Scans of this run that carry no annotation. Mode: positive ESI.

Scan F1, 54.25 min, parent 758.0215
ms2 = [(149.0460, 22), (167.0721, 15), (184.0730, 62), (221.1740, 15), (225.0090, 15), (285.0200, 12), (299.0960, 100), (344.9180, 12), (355.1071, 17), (359.0660, 43), (384.8170, 13), (415.0240, 39), (429.0960, 29), (552.9330, 17)]

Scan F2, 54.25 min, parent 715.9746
ms2 = [(425.8220, 37), (427.7010, 100), (442.7390, 34), (469.8740, 54), (484.9100, 34), (494.8581, 32), (510.8470, 40), (512.0270, 89), (515.8790, 50), (522.6990, 61), (523.0870, 44), (537.0211, 45), (579.9011, 59), (607.0050, 65)]

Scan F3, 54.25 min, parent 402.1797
ms2 = [(56.9781, 51), (71.0701, 81), (74.0760, 51), (148.8851, 56), (223.1371, 57), (226.1540, 72), (227.0141, 67), (228.0380, 74), (239.0431, 45), (240.1171, 47), (241.1420, 53), (296.9001, 74), (298.1210, 100), (301.9680, 53)]

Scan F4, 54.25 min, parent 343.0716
ms2 = [(56.9021, 19), (72.9520, 78), (91.0120, 61), (93.0310, 18), (98.9571, 13), (102.1090, 36), (105.0291, 54), (163.0840, 100), (255.0170, 16), (282.8400, 18), (283.1940, 17), (300.8580, 15), (301.2431, 13), (327.0130, 23)]

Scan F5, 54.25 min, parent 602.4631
ms2 = [(81.0630, 56), (85.0820, 47), (95.1260, 68), (399.9500, 44), (412.3651, 60), (412.7210, 49), (427.8430, 100), (441.7291, 53), (454.7850, 72), (469.4181, 38), (469.8091, 65), (496.7271, 45), (511.9870, 47), (538.9120, 67)]

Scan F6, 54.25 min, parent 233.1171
ms2 = [(56.9481, 100), (58.9210, 43), (95.0760, 25), (105.0820, 30), (107.0830, 37), (121.0640, 40), (135.0511, 32), (145.1030, 26), (149.0410, 25), (159.1961, 49), (172.8860, 26), (176.9530, 40), (205.2511, 27), (215.2430, 38)]

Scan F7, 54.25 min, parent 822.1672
ms2 = [(184.0701, 41), (360.7210, 18), (398.6970, 17), (424.4050, 20), (467.0851, 19), (472.4771, 21), (481.7211, 28), (484.7440, 18), (497.5751, 29), (508.9510, 21), (512.0020, 17), (524.1721, 21), (550.9421, 100), (582.9991, 78)]

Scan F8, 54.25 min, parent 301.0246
ms2 = [(54.8970, 23), (97.1341, 26), (102.0220, 37), (131.1670, 26), (133.0250, 46), (173.1800, 71), (210.9260, 53), (211.2670, 57), (212.9870, 46), (218.8950, 52), (227.0781, 37), (255.0970, 100), (259.0601, 52), (283.1270, 99)]

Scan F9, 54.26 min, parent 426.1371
ms2 = [(56.9610, 6), (85.0610, 3), (88.1100, 8), (101.0871, 14), (228.9720, 38), (271.0900, 39), (348.8960, 7), (349.2331, 7), (354.7080, 6), (355.7390, 100), (367.2970, 3), (369.6680, 4), (370.0450, 7), (383.7080, 28)]

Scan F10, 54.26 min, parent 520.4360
ms2 = [(59.9520, 14), (85.0671, 15), (88.0981, 100), (104.0071, 68), (109.0860, 10), (148.9641, 9), (159.1981, 8), (166.9990, 15), (183.9960, 79), (264.2120, 25), (265.2070, 8), (282.1330, 13), (300.0330, 12), (502.4641, 14)]

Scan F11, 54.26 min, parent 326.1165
ms2 = [(56.9230, 5), (58.9460, 23), (70.9920, 5), (88.0490, 4), (88.9950, 6), (117.0720, 6), (121.0541, 6), (164.9721, 3), (183.1231, 6), (241.9230, 100), (283.9900, 11)]

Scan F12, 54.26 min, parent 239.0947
ms2 = [(44.9010, 18), (56.9701, 27), (72.9970, 65), (90.9601, 30), (95.0420, 18), (102.1420, 22), (110.9910, 23), (122.9561, 19), (133.9370, 14), (134.9390, 17), (138.0760, 17), (141.8481, 20), (158.0740, 22), (222.0530, 100)]

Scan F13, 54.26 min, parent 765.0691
ms2 = [(89.1070, 7), (102.0940, 100), (103.0680, 10), (203.0101, 5), (384.9060, 9), (438.8481, 6), (480.1470, 4), (484.7510, 3), (510.8231, 4), (539.8491, 4), (552.5410, 7), (621.9601, 7), (727.9590, 3), (746.8560, 4)]

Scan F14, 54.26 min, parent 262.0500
ms2 = [(98.9640, 54), (115.0800, 6), (132.8580, 14), (144.1151, 7), (158.8310, 15), (159.1580, 10), (160.9971, 9), (178.0531, 100), (189.9740, 16), (216.0821, 7), (217.1721, 6), (219.8631, 6), (229.8750, 7), (243.9951, 8)]

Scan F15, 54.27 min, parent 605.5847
ms2 = [(69.0580, 8), (70.9610, 8), (81.0140, 10), (85.1160, 11), (95.0951, 25), (135.1620, 10), (151.0460, 10), (265.2561, 12), (299.2151, 74), (346.3300, 100), (475.7970, 8), (570.5250, 68), (570.8561, 61), (587.5860, 12)]

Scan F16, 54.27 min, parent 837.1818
ms2 = [(102.1171, 100), (184.0280, 47), (228.2250, 24), (287.2461, 16), (440.7650, 12), (488.1031, 14), (506.2940, 13), (509.9320, 35), (551.9011, 61), (552.6760, 15), (554.8481, 14), (581.1100, 20), (583.9061, 54), (586.9450, 12)]

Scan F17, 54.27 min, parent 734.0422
ms2 = [(74.0750, 57), (184.0340, 18), (354.3990, 14), (354.8701, 32), (382.8441, 37), (424.8070, 46), (466.9440, 33), (508.8151, 47), (510.7460, 24), (523.9360, 37), (526.8850, 16), (550.9770, 100), (582.8741, 24), (615.1470, 17)]

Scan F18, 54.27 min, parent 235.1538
ms2 = [(54.9430, 3), (57.0071, 100), (95.0060, 5), (101.0500, 6), (106.9710, 3), (109.1030, 5), (121.1170, 3), (123.1130, 6), (133.0860, 3), (135.0290, 4), (179.1380, 94), (217.0941, 4), (219.1700, 4)]

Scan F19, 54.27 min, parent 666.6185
ms2 = [(81.0850, 4), (109.1410, 4), (135.0261, 6), (147.0401, 13), (161.1330, 10), (165.1510, 4), (175.0800, 5), (233.2601, 4), (243.1061, 10), (257.2810, 7), (369.0131, 7), (369.3760, 100), (542.9470, 4), (624.8440, 6)]

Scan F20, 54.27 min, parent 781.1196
ms2 = [(88.0471, 100), (184.1060, 17), (383.7971, 9), (467.9450, 7), (482.8500, 12), (508.8620, 7), (509.8210, 28), (523.8650, 9), (525.0430, 24), (528.3370, 8), (551.0021, 6), (551.9420, 55), (552.2661, 19), (583.9960, 34)]

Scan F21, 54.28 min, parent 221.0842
ms2 = [(56.9260, 3), (73.0691, 27), (74.0160, 3), (74.9750, 8), (91.0820, 25), (92.1080, 5), (93.0321, 14), (121.0670, 7), (148.9991, 100), (163.1730, 3), (176.9691, 5), (209.0680, 8)]

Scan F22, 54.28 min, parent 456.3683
ms2 = [(74.0710, 14), (102.1100, 100), (356.6690, 4)]

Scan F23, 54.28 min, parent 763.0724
ms2 = [(88.0660, 34), (102.0990, 100), (129.0971, 7), (184.0350, 8), (202.0300, 7), (228.9021, 11), (286.1190, 6), (286.8760, 5), (413.6750, 7), (440.9210, 7), (468.7201, 10), (570.3150, 6), (620.4710, 7), (719.4190, 9)]

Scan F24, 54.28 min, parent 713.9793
ms2 = [(354.8560, 25), (382.7880, 67), (398.2590, 15), (424.7150, 24), (425.0860, 19), (466.9731, 52), (470.9520, 18), (508.9700, 100), (512.8950, 35), (513.7811, 15), (519.7610, 15), (540.9720, 15), (576.8251, 56), (603.9070, 35)]

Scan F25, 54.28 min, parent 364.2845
ms2 = [(57.0850, 16), (88.0591, 100), (102.1301, 32), (103.0830, 8), (148.9771, 21), (149.9380, 13), (153.0830, 3), (287.0591, 3)]

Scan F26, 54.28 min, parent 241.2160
ms2 = [(55.0201, 61), (57.0161, 100), (69.0250, 89), (70.9600, 38), (81.0921, 44), (83.0270, 100), (85.1220, 73), (93.0341, 34), (95.0510, 46), (97.1111, 59), (104.9850, 65), (111.0580, 53), (125.0420, 42), (223.1920, 79)]

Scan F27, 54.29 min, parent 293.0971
ms2 = [(56.9500, 10), (58.9781, 11), (83.0810, 7), (97.1061, 5), (101.0390, 100), (121.1120, 6), (123.0520, 64), (148.9820, 22), (188.8701, 6), (209.2401, 10), (219.2120, 5), (233.1560, 6), (237.0670, 13), (275.3000, 9)]

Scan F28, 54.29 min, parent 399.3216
ms2 = [(54.9621, 26), (56.9540, 66), (71.0440, 33), (88.0210, 32), (101.0311, 48), (111.0470, 47), (129.0101, 33), (143.0190, 15), (147.0180, 20), (199.0230, 100), (213.0421, 12), (299.2140, 34), (357.7220, 30), (371.7340, 24)]

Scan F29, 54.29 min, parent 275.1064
ms2 = [(56.9560, 31), (71.0440, 19), (89.0240, 18), (95.0200, 16), (105.0570, 100), (121.1160, 19), (123.0451, 20), (135.1051, 21), (149.0500, 21), (173.0640, 16), (175.1321, 18), (196.9731, 36), (229.2020, 22), (257.1910, 25)]

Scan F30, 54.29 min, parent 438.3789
ms2 = [(82.9750, 22), (87.9891, 55), (89.0240, 89), (94.9641, 18), (133.0970, 70), (239.0430, 100), (290.2841, 20), (334.9360, 20), (352.8350, 19), (368.8600, 55), (385.1450, 26), (396.2220, 20), (403.1540, 18), (421.1970, 24)]

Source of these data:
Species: Homo sapiens
MS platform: Orbitrap Eclipse
Preparation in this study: NIST SRM 1950 plasma lipid extract, capillary nanoLC, nanoelectrospray, Orbitrap Eclipse; data-dependent MS/MS acquired in Orbitrap or linear ion trap.
Study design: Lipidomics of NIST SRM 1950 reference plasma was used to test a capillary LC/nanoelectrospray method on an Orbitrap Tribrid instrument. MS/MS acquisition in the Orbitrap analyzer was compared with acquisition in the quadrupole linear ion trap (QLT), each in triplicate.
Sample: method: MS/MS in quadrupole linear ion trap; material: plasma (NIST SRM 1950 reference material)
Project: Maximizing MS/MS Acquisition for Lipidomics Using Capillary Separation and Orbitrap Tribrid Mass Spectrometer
